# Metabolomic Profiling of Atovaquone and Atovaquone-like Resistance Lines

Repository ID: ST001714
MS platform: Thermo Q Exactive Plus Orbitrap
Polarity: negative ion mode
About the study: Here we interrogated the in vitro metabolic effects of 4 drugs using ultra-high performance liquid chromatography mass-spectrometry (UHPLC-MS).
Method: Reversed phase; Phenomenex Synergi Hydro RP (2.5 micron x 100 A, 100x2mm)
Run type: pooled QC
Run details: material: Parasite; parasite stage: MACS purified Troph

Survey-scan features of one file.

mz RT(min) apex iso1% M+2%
384.240 19.48 2.1e5 25 -
294.208 19.48 2.0e5 17 -
457.402 19.48 1.3e5 - -
296.223 19.48 1.0e5 - -
464.302 19.49 2.7e5 32 -
362.282 19.49 1.3e5 - -
251.153 19.49 1.1e5 - -
255.160 19.49 1.0e5 - -
544.967 19.50 3.6e5 - -
457.365 19.50 1.2e5 - -
459.203 19.51 2.0e5 25 -
386.255 19.51 1.9e5 - -
290.176 19.51 1.6e5 - -
382.260 19.51 1.5e5 - -
640.350 19.51 1.1e5 45 -
330.229 19.52 6.3e5 20 -
425.339 19.52 3.6e5 26 -
501.250 19.52 2.5e5 29 -
318.229 19.52 1.6e5 - -
439.318 19.52 1.6e5 26 -
887.424 19.52 1.5e5 56 -
449.174 19.52 1.2e5 27 33
252.161 19.52 3.5e5 16 -
395.244 19.52 2.8e5 25 -
510.228 19.52 2.1e5 26 -
621.522 19.52 1.2e5 - -
740.512 19.53 6.3e5 49 12
408.310 19.53 4.2e5 21 -
350.234 19.53 2.1e5 23 -
609.522 19.53 1.6e5 42 -
823.549 19.53 1.5e5 53 -
597.522 19.53 1.4e5 35 -
593.527 19.53 1.1e5 - -
432.331 19.54 7.2e5 21 -
387.328 19.54 4.1e5 - -
277.145 19.54 3.7e5 18 -
431.335 19.54 3.5e5 13 43
653.621 19.54 1.8e5 42 -
471.362 19.54 1.6e5 - -
422.295 19.54 1.3e5 - -
571.328 19.54 1.2e5 - -
491.347 19.54 9.7e4 - -
515.368 19.55 4.2e5 26 -
514.372 19.55 2.1e5 - -
463.337 19.55 1.3e5 - -
356.317 19.55 1.0e5 - -
313.250 19.57 3.1e5 18 -
439.354 19.57 2.8e5 23 -
349.227 19.57 2.1e5 - -
487.301 19.57 1.7e5 - -
951.258 19.57 1.7e5 58 -
543.363 19.57 1.3e5 25 -
373.271 19.58 3.0e5 23 -
314.234 19.58 2.1e5 21 -
342.265 19.58 1.0e5 - -
421.271 19.59 2.4e5 26 -
412.271 19.59 1.7e5 25 -
362.255 19.59 1.0e5 - -
418.967 19.60 2.3e5 - -
838.942 19.60 1.1e5 - -
341.245 19.61 7.0e5 19 -
508.376 19.61 1.1e5 27 -
557.490 19.62 3.0e5 35 -
540.402 19.62 1.6e5 34 -
485.396 19.62 1.5e5 31 -
317.200 19.62 1.5e5 - -
579.472 19.62 1.2e5 34 -
512.407 19.63 7.7e5 30 -
256.192 19.63 2.7e5 13 -
514.423 19.63 2.6e5 28 -
529.386 19.63 2.2e5 30 -
544.433 19.63 2.0e5 34 -
530.418 19.63 1.7e5 35 -
501.391 19.63 1.7e5 30 -
480.381 19.63 1.3e5 28 -
401.258 19.63 1.3e5 - -
291.198 19.64 3.8e5 - -
389.303 19.64 3.3e5 24 -
511.376 19.64 3.1e5 30 -
459.345 19.64 3.1e5 24 -
596.465 19.64 2.8e5 33 -
586.481 19.64 2.5e5 37 -
497.397 19.64 2.1e5 27 -
334.208 19.64 2.0e5 - -
279.244 19.64 1.9e5 - -
583.434 19.64 1.8e5 28 -
525.391 19.64 1.3e5 - -
471.381 19.64 1.2e5 - -
598.444 19.64 1.2e5 - -
528.402 19.64 1.2e5 - -
531.402 19.64 1.2e5 - -
269.131 19.64 1.2e5 - -
479.312 19.64 1.0e5 - -
513.391 19.65 4.8e5 27 -
326.165 19.65 2.3e5 - -
350.217 19.65 2.1e5 20 -
584.465 19.65 2.0e5 34 -
349.220 19.65 1.0e5 - -
539.407 19.65 9.8e4 - -
487.412 19.66 5.6e5 28 -
